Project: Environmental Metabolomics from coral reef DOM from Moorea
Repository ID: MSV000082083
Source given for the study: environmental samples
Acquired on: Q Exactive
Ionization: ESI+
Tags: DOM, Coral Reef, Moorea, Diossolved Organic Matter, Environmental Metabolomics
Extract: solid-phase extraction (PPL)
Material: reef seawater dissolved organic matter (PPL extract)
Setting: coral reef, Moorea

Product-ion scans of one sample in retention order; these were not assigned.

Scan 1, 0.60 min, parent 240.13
80.948 100
82.945 43
240.132 19
197.008 7
164.931 6

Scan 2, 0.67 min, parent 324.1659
292.139 100
130.086 52
274.128 24
146.081 22
116.071 19
192.138 18
87.044 16
98.060 11
84.045 10
260.113 8

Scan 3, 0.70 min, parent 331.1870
331.188 100
252.111 20
284.137 18
225.124 10
186.100 9
257.114 8
253.119 8
316.163 7
224.116 4
285.145 2

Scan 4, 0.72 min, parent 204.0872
138.055 100
126.055 65
144.066 52
84.045 32
98.060 17
96.045 17
168.066 14
186.076 12
97.029 10
130.050 8

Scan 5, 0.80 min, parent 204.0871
138.055 100
126.055 66
144.066 59
84.045 29
98.060 18
96.044 17
186.076 15
168.066 14
97.029 11
204.087 6

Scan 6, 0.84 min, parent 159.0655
85.029 100
159.066 35
99.044 25
97.029 14
113.060 11
81.034 10
117.055 7
111.044 7
127.039 6
83.049 6

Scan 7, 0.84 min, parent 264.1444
232.118 100
214.108 47
264.143 47
196.097 25
172.097 24
84.081 19
111.044 12
127.032 11
179.070 11
102.055 10

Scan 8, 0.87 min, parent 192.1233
118.086 100
160.097 65
84.045 49
192.123 42
98.060 28
119.049 24
142.087 14
128.071 13
86.060 10
102.055 10

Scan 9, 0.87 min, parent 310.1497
278.124 100
310.150 39
260.113 38
116.071 37
102.055 26
146.081 23
242.103 12
84.045 11
176.092 10
98.060 8

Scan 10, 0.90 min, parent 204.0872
138.055 100
126.055 64
84.045 36
144.066 33
168.066 12
96.045 10
98.060 10
186.076 7
204.086 6
97.029 5

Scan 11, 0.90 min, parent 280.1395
248.113 100
230.103 41
280.138 23
191.057 19
212.092 16
170.082 15
126.055 14
144.066 14
152.071 12
146.081 10

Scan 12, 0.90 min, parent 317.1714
317.171 100
273.145 15
258.121 11
186.100 9
252.111 8
302.147 7
284.137 7
199.108 6
225.124 4
198.100 3

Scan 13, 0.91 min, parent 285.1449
285.145 100
270.121 16
197.092 13
252.111 10
239.103 10
225.124 7
239.139 6
224.116 6
226.132 4
253.119 2

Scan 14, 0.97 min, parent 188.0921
128.071 100
111.044 84
85.029 76
84.045 62
83.049 36
170.081 31
126.055 30
188.092 24
129.055 22
110.060 20

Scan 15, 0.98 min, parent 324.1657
292.139 100
146.081 57
130.087 45
324.166 36
274.129 30
116.071 18
84.045 10
98.060 9
87.044 9
128.071 7

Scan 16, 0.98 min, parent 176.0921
84.045 100
116.071 72
144.066 47
144.102 14
158.082 11
159.066 10
176.092 9
125.003 5
98.060 4
100.076 3

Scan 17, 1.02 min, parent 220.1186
170.081 100
128.071 99
111.044 97
85.029 78
188.092 58
126.055 57
84.045 43
83.049 39
129.055 34
110.060 26

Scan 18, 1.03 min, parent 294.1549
262.129 100
244.118 34
111.044 18
160.097 16
212.092 15
134.060 12
128.040 12
226.107 11
128.071 10
129.055 10

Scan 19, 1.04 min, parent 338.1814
160.097 100
306.155 79
338.182 72
144.102 29
121.029 22
130.086 18
288.144 16
181.050 16
98.060 16
142.086 15

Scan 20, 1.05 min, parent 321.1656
289.140 100
271.129 72
134.060 51
194.082 51
235.108 43
253.119 41
193.098 35
212.092 24
303.157 20
135.044 19

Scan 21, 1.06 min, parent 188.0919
84.045 100
128.071 69
126.055 61
111.044 57
83.049 39
170.081 34
85.029 33
110.060 20
188.092 19
146.081 14

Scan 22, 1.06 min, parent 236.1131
159.065 100
204.087 18
126.055 13
138.055 11
186.076 9
128.071 9
144.066 8
168.066 7
111.044 7
84.045 7

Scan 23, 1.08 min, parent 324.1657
292.139 100
146.081 67
130.086 50
84.045 31
274.129 21
162.076 19
116.071 18
87.044 17
98.060 15
128.071 11

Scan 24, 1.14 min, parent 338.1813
338.184 100
306.155 86
160.097 77
144.102 35
130.087 23
118.086 21
98.060 18
288.146 17
204.123 16
146.081 15

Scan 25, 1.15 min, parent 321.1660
235.108 100
289.139 96
253.119 75
271.129 74
193.098 68
194.081 60
195.065 57
125.071 48
177.066 46
135.044 37

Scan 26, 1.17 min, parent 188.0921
128.071 100
84.045 96
126.055 57
111.044 47
170.081 39
188.092 38
110.060 27
83.049 25
146.081 22
85.029 18

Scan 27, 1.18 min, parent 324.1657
292.139 100
130.086 79
324.165 62
87.044 26
146.081 20
98.060 15
260.113 12
274.129 12
84.045 12
88.076 8

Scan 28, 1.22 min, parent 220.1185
128.071 100
170.081 77
188.092 43
111.044 27
146.081 24
126.055 23
110.060 22
84.045 18
100.076 10
83.049 9

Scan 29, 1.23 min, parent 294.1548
262.129 100
244.118 31
134.060 26
84.081 19
212.092 18
144.066 13
160.097 12
139.039 12
184.097 11
194.081 9

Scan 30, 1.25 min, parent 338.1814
160.097 100
306.155 64
118.086 31
130.087 30
98.060 23
144.102 17
84.045 17
146.081 15
142.086 13
288.144 12

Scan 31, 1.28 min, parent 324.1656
292.139 100
130.086 88
324.166 64
87.044 33
98.060 16
260.113 15
274.129 14
146.081 11
84.045 9
88.076 8

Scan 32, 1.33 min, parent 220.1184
170.081 100
128.071 99
111.044 41
126.055 23
188.092 23
110.060 15
84.045 13
83.049 9
146.081 8
152.071 7

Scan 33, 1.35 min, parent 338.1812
160.097 100
306.155 78
130.086 36
98.060 28
118.086 27
144.102 23
84.045 20
146.081 19
288.145 15
87.044 15

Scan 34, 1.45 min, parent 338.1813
306.155 100
160.097 90
130.086 45
98.060 29
146.081 26
144.102 25
288.144 23
84.045 19
142.087 17
116.071 16

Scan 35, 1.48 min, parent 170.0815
128.071 100
111.044 73
83.049 32
110.060 24
82.065 16
84.045 12
170.081 10
86.060 8
152.071 8
98.060 7

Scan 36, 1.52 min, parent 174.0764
132.066 100
100.039 41
128.071 33
142.050 32
114.055 16
156.066 12
96.045 12
174.077 11
86.060 7
88.076 5

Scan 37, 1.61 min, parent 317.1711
317.171 100
270.121 14
186.100 12
211.108 10
197.092 7
258.158 6
226.132 6
302.147 4
238.095 4
239.103 3

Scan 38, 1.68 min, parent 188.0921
128.071 100
84.045 78
111.044 78
83.049 51
170.081 49
126.055 39
188.092 27
110.060 25
129.055 22
112.112 17

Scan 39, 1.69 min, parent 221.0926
175.087 100
158.060 36
221.093 27
130.065 19
157.076 9
132.045 7
127.032 7
171.085 5
97.065 4
204.066 4

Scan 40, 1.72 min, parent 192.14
192.139 100
119.049 41
100.076 3
174.092 2
105.049 2
127.039 1
174.128 1
133.065 1
91.054 1
146.060 1

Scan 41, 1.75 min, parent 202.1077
84.045 100
142.087 81
202.107 52
99.044 51
126.055 50
75.044 46
98.060 44
140.071 44
111.044 40
110.060 39

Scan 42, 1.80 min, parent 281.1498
281.150 100
263.139 26
245.129 24
123.079 4
127.039 3
263.103 3
136.076 3
192.066 3
264.087 2
122.071 2

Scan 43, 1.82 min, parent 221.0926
175.087 100
158.060 36
221.094 26
130.065 18
157.076 9
132.045 8
127.032 8
171.085 7
204.066 4
111.044 3

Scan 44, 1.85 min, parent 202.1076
142.087 100
84.045 71
111.044 62
99.044 59
140.071 56
128.071 55
110.060 54
126.055 54
98.060 53
83.049 46

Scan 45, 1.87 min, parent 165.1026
136.076 100
148.076 53
118.065 25
94.065 25
130.065 23
165.103 6
101.060 3
106.065 3
91.054 2
120.044 1

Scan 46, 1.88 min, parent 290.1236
138.055 100
126.055 22
144.066 20
168.066 19
186.076 10
98.060 9
96.044 7
84.045 6
161.082 5
84.081 4

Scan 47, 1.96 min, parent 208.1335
208.134 100
131.049 26
103.054 12
149.060 9
107.049 9
84.960 4
190.086 3
143.997 2
79.055 2
184.970 1

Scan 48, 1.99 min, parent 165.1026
136.076 100
148.076 52
94.065 24
118.065 24
130.065 21
165.102 4
106.065 3
103.076 3
91.054 2
120.045 1

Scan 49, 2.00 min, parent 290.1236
138.055 100
126.055 19
144.066 18
168.066 16
186.076 11
98.060 7
96.045 7
84.045 5
109.028 3
84.081 2

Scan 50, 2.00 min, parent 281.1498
281.150 100
245.129 27
263.139 22
136.076 3
123.079 2
263.104 2
235.145 2
150.055 2
264.124 1
154.050 1

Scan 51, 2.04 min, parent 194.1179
148.112 100
194.118 73
131.049 7
103.054 4
107.049 4
102.055 4
176.107 3
147.117 3
135.044 3
133.089 3

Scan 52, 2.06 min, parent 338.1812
306.155 100
130.087 86
146.081 48
87.044 33
98.060 23
288.144 18
160.097 18
84.045 13
128.071 10
142.087 10

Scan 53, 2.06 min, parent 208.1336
208.134 100
131.049 21
149.060 9
103.054 8
107.049 8
84.960 5
190.122 2
143.997 2
184.970 1
125.987 1

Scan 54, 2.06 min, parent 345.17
345.168 100
271.129 70
211.108 27
197.092 18
256.106 17
212.116 11
238.095 6
129.102 5
210.101 4
225.124 4

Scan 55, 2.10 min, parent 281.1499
281.150 100
245.129 28
263.139 22
263.105 2
264.122 2
150.055 1
235.110 1
221.131 1
136.076 1
235.147 1

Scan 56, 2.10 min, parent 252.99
148.960 100
190.971 57
252.990 17
158.944 16
235.113 5
112.052 5
118.949 4
130.949 4
111.044 4
221.093 4

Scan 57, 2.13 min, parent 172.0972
172.097 100
96.045 75
113.060 61
154.087 31
112.076 21
85.065 13
110.060 10
98.060 9
95.049 8
130.087 7

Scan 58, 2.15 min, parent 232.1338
232.134 100
99.044 46
85.029 13
140.071 11
173.081 6
126.055 6
98.060 6
138.055 5
111.044 4
84.045 4

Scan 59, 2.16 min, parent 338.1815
306.155 100
130.086 77
146.081 57
87.044 30
288.144 21
98.060 16
160.097 11
172.097 10
128.071 9
88.076 8

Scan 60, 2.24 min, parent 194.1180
194.118 100
148.112 29
176.107 17
135.044 9
162.092 6
80.050 4
176.143 3
121.089 3
134.096 2
162.056 2

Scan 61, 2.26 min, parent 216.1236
98.060 100
140.071 70
113.060 44
156.102 42
216.124 38
184.097 31
125.060 29
142.087 26
124.076 21
166.087 19

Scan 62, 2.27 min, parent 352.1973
160.097 100
320.171 68
174.113 38
144.102 37
88.076 37
98.060 20
85.029 18
112.076 16
334.185 16
335.124 15

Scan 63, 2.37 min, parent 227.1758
227.176 100
209.165 23
96.081 19
114.092 13
113.107 3
100.112 2
79.055 2
97.065 1
86.097 1
195.113 1

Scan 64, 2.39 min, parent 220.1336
220.134 100
113.060 12
85.065 4
161.063 3
160.112 3
188.107 2
170.082 2
128.071 1
174.128 1
202.123 1

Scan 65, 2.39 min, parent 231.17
86.097 100
115.087 76
130.087 26
214.144 26
231.172 21
213.160 15
199.144 13
125.096 12
93.070 10
95.086 8

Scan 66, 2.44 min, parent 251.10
146.060 100
88.039 24
251.103 11
233.129 5
215.082 4
84.081 3
233.094 3
206.118 3
219.114 3
234.113 3

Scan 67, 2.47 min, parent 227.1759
227.176 100
209.165 25
96.081 18
114.092 13
113.108 4
100.112 2
79.056 2
97.065 2
86.098 1
115.076 1

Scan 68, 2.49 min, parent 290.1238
138.055 100
144.066 20
126.055 17
168.066 16
186.076 9
98.060 7
96.045 7
84.045 5
109.029 3
216.123 2

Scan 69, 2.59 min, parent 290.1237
138.055 100
144.066 21
126.055 17
168.066 16
186.076 11
96.045 6
98.060 6
84.045 4
109.029 3
97.029 2

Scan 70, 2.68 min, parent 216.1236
157.086 100
125.060 76
216.123 55
142.086 44
75.044 37
139.076 34
97.065 32
156.102 30
86.060 27
87.081 25

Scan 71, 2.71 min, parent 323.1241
323.124 100
291.098 47
287.103 31
305.113 29
273.088 12
305.150 11
101.060 9
127.039 8
255.077 8
291.134 7

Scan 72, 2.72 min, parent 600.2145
186.076 100
228.087 86
169.050 67
154.050 62
196.061 17
111.044 17
126.055 15
246.098 15
155.034 8
168.066 7

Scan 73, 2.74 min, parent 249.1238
232.097 100
158.097 60
214.087 55
249.124 53
172.076 51
144.081 41
231.114 36
168.081 26
188.071 16
196.076 13

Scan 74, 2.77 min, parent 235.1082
175.087 100
158.060 40
235.109 30
130.065 19
157.076 11
217.098 11
132.045 10
218.082 7
186.055 4
94.065 2

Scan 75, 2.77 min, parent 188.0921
128.071 100
146.081 83
114.055 45
156.066 40
86.060 19
96.044 16
188.092 8
82.029 5
129.055 3
142.050 3

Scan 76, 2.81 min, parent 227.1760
100.112 100
227.176 36
209.165 28
83.086 4
139.087 2
117.139 2

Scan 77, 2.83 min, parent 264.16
264.160 100
246.962 76
120.057 36
246.112 3
246.151 3
190.123 2
91.054 2
176.107 2
204.138 2
215.055 2

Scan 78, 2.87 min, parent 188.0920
128.071 100
146.081 83
114.055 43
156.066 41
86.060 19
96.045 17
188.092 9
82.029 5
129.055 3
98.060 3

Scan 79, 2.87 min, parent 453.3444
227.176 100
100.112 41
209.165 23
83.086 1

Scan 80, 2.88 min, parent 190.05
162.055 100
190.050 72
75.044 12
98.060 4
158.082 2
116.050 1
148.086 1
89.039 1

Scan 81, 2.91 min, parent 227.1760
100.112 100
227.176 43
209.165 33
83.086 4
139.087 2
117.139 2

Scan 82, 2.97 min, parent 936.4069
173.092 100
138.055 49
128.071 42
316.151 28
262.140 24
302.135 21
733.326 19
405.199 17
144.066 17
239.103 17

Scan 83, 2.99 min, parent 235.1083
175.087 100
158.060 39
235.108 32
130.065 18
157.076 11
217.098 11
132.045 10
218.082 7
186.055 4
94.065 2

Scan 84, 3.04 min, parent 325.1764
325.179 100
136.076 78
153.103 46
278.139 33
307.128 20
218.118 16
307.166 14
293.114 13
155.071 12
250.144 11

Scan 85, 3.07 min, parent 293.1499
293.151 100
275.140 16
130.086 9
261.124 7
136.076 5
219.072 4
233.130 4
275.105 3
206.106 2
215.121 2

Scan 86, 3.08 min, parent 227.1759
227.176 100
100.112 96
209.165 30
86.097 5
167.070 5
121.065 4
83.086 4
149.060 4
93.070 4
135.081 4

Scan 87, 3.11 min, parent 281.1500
281.150 100
263.139 44
120.081 10
189.103 10
249.123 9
120.044 5
235.145 5
264.124 4
203.120 4
134.081 4

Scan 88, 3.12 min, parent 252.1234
206.118 100
146.096 64
192.102 28
252.123 12
119.073 9
135.080 6
120.081 5
105.070 2
129.070 2
118.065 2

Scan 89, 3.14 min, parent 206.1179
146.097 100
206.118 72
119.073 27
135.081 12
188.107 9
105.070 8
129.070 7
146.060 5
118.065 5
174.091 5

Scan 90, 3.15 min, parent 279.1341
147.092 100
279.135 11
261.124 2

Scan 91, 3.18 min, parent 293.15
293.151 100
130.086 23
206.105 11
169.098 10
136.076 10
275.140 9
261.125 6
245.059 3
213.087 3
143.082 3

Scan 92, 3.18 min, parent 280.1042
188.057 100
280.104 82
220.083 41
136.062 36
206.067 15
148.095 14
248.078 13
113.023 12
147.092 9
160.062 4

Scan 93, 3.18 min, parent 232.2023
154.159 100
215.176 60
197.165 49
172.170 27
232.202 25
189.196 11
113.071 9
81.070 7
95.086 6
171.186 6

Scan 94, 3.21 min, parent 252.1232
206.118 100
146.097 53
192.102 28
252.123 16
119.073 7
135.081 5
120.081 4
110.096 4
164.107 2
115.076 2

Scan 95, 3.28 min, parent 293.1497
293.151 100
130.086 55
136.076 19
275.139 12
261.124 7
233.131 4
276.123 4
158.060 3
275.104 3
248.127 3

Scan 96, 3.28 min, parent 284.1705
117.055 100
89.060 18
267.144 18
133.086 16
161.081 5
207.123 2
121.086 2
87.044 2
103.039 2
131.070 2

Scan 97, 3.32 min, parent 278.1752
278.175 100
99.044 12
260.165 3
260.129 3
120.081 2
119.086 2
246.112 2
260.091 1
218.154 1
200.144 1

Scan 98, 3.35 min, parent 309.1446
309.145 100
291.134 26
277.119 22
138.092 17
135.048 9
113.060 8
292.115 8
264.123 8
249.124 7
202.123 7

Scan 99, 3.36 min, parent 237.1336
99.044 100
87.044 24
89.060 11
205.108 7
131.071 6
117.055 6
133.086 4

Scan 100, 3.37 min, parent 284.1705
117.055 100
267.144 21
89.060 20
133.086 18
161.081 6
87.044 3
207.123 3
131.070 2
248.165 2
121.086 2

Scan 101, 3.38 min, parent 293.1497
293.151 100
275.139 29
261.124 13
276.124 5
229.139 4
247.146 3
233.130 3
146.081 3
258.113 3
138.092 3

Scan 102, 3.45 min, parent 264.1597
264.160 100
100.076 20
105.070 11
220.134 4
190.123 3
246.112 2
232.134 2
246.149 2
154.087 2
232.096 2

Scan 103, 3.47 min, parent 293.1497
293.151 100
275.139 23
261.124 13
247.145 8
127.039 6
233.130 5
146.081 5
85.029 5
243.113 4
117.055 3

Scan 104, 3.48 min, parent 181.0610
140.034 100
167.045 38
181.061 32
121.065 18
163.050 2
104.013 2
122.024 1
92.050 1
107.086 1
112.039 1

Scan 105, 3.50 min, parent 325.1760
325.176 100
179.118 41
263.176 33
289.155 17
307.165 15
293.113 8
124.076 7
307.128 6
251.140 6
293.150 5

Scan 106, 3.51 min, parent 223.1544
89.060 100
117.091 81
133.086 28
223.150 16
179.128 3
177.112 3
86.097 3
135.102 2
161.117 2
107.070 2

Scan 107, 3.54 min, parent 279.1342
279.135 100
261.124 46
247.108 15
229.098 7
247.145 6
233.131 5
261.159 5
124.076 4
251.140 4
147.092 3

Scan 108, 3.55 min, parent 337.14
337.139 100
305.113 38
287.103 27
319.128 24
305.150 15
319.166 15
277.118 10
291.134 8
84.081 7
320.113 6

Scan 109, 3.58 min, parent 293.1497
293.151 100
146.081 37
275.139 26
120.081 13
136.076 6
261.124 6
204.139 6
86.060 5
247.145 5
140.071 3

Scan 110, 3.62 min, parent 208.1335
148.112 100
208.133 51
190.123 9
121.065 7
105.070 6
84.960 6
176.107 5
131.049 2
190.086 2
133.089 2

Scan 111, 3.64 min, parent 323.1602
323.160 100
291.134 30
305.149 20
172.061 12
152.071 11
273.124 11
259.110 11
291.098 8
305.111 7
84.081 6

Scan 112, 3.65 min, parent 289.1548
257.129 100
289.158 36
229.134 11
176.092 10
86.097 5
144.066 3
242.105 3
214.110 3
116.071 2
271.108 1

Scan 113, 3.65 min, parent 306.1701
306.170 100
274.144 18
288.159 13
96.081 11
256.134 10
228.139 7
260.165 4
205.086 3
214.087 2
274.110 2

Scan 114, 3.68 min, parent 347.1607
315.134 100
347.161 46
241.098 19
283.108 6
242.105 5
287.139 4
255.114 3
214.110 2
86.097 2
84.081 2

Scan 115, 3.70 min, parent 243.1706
130.086 100
86.097 24
243.170 11
183.114 2
121.065 2
84.045 1
181.086 1
132.102 1
97.065 1

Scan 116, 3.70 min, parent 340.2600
322.249 100
340.259 92
209.165 51
114.091 26
96.081 22
227.176 21
227.140 11
113.107 11
139.039 8
181.050 7

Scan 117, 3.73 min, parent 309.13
150.078 100
277.119 6
291.132 4
291.170 3
249.124 2
125.060 2
292.115 2
277.154 2
124.076 2
263.138 2

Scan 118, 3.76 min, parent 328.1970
117.055 100
89.060 27
133.086 16
311.170 14
161.081 8
177.112 6
87.044 2
103.039 2
131.070 2
223.118 1
